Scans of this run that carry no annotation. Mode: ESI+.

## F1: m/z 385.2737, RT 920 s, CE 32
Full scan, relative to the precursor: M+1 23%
53.039	3
55.055	7
57.034	9
67.054	42
69.070	6
79.054	43
81.070	31
91.054	48
93.070	42
95.086	24
105.070	31
107.085	20
109.065	3
109.102	9
117.070	19
119.086	26
121.102	12
129.070	9
131.086	26
133.101	17
135.080	3
135.117	5
143.087	8
145.101	15
147.117	8
155.085	2
157.102	6
159.117	9
161.133	5
169.101	3
171.119	5
173.133	3
183.117	2
185.133	2
187.148	3
385.278	100

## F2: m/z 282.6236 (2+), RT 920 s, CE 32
55.055	5
55.212	4
57.070	4
67.054	5
69.070	4
71.085	4
80.947	4
81.070	6
83.085	5
89.060	8
95.085	8
97.102	7
107.085	5
109.101	6
121.929	3
133.085	5
135.117	5
136.931	19
138.091	3
149.131	3
154.942	13
172.954	5
192.957	8
210.969	8
216.038	5
250.178	49
251.186	4
265.260	3
301.061	5
303.602	4
325.515	3
367.195	63
368.201	9
503.187	100
504.188	23
521.193	4

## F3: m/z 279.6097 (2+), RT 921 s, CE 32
57.070	6
67.054	10
69.070	4
81.070	18
84.960	7
91.055	6
93.070	7
95.086	20
109.101	11
119.086	5
121.102	8
135.117	7
147.117	6
149.024	100
149.051	5
149.132	6
150.028	5
186.991	6
205.002	6
208.887	10
213.950	4
215.958	9
217.003	15
225.886	4
232.925	6
233.071	8
235.014	17
235.897	5
247.013	10
250.927	5
251.073	5
251.900	12
261.222	6
265.022	7
271.985	7
496.162	4

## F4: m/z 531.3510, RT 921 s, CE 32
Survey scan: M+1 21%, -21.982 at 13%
57.070	6
107.049	12
146.982	21
147.081	9
149.060	5
184.075	6
203.139	6
206.056	29
348.256	8
454.799	5
515.445	13
531.351	100

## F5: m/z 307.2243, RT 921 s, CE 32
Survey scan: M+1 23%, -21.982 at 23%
67.935	2
68.041	2
80.948	3
121.101	2
202.870	5
204.870	5
206.888	3
218.867	4
220.884	9
221.881	2
222.881	5
234.900	2
242.900	2
265.176	2
278.849	3
307.222	100

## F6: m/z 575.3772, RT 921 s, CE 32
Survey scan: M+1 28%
55.900	2
63.927	3
63.933	2
80.948	3
470.571	2
575.376	100

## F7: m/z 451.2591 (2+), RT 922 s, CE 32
80.948	2
89.059	3
121.649	2
184.074	3
227.201	3
241.121	2
451.258	100
599.183	2
879.521	12
880.535	5

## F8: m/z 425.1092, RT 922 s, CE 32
80.948	6
184.075	5
281.136	10
309.123	3
320.017	4
365.193	43
410.243	5
421.238	4
423.252	15
425.104	100

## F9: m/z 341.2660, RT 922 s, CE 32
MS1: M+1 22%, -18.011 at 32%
57.070	2
72.938	2
80.948	3
170.155	3
191.107	3
198.185	2
267.166	6
285.173	22
302.823	3
303.187	6
309.264	3
317.196	2
324.958	2
341.268	100

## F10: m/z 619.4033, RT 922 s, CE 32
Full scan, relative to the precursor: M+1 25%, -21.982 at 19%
80.949	4
619.406	100

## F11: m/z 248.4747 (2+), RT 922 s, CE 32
58.961	25
72.937	24
80.948	57
89.940	23
90.987	23
99.045	19
99.080	85
102.948	31
103.967	18
104.964	33
119.952	26
146.974	20
152.948	23
153.993	25
156.891	25
159.065	74
163.040	24
170.958	41
174.902	26
184.884	27
188.024	24
188.969	66
189.020	28
202.895	70
202.985	66
206.980	30
215.939	43
216.017	33
217.013	27
220.444	33
220.905	100
220.995	43
227.451	59
227.951	21
229.451	23
233.950	42

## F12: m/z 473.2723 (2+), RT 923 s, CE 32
80.948	23
101.802	11
112.432	11
147.957	11
184.075	14
227.202	20
262.966	12
819.043	14
923.242	10
923.561	100
924.536	46

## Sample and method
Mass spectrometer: Thermo Q Exactive HF-X Orbitrap
Preparation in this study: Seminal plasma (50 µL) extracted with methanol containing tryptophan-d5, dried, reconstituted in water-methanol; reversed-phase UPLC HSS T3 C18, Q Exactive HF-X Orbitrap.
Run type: pooled QC
Sample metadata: material: Seminal plasma; chromatography: Reversed phase; Acquity UPLC HSS T3 C18 (100 x 2.1mm, 1.8um)
Title: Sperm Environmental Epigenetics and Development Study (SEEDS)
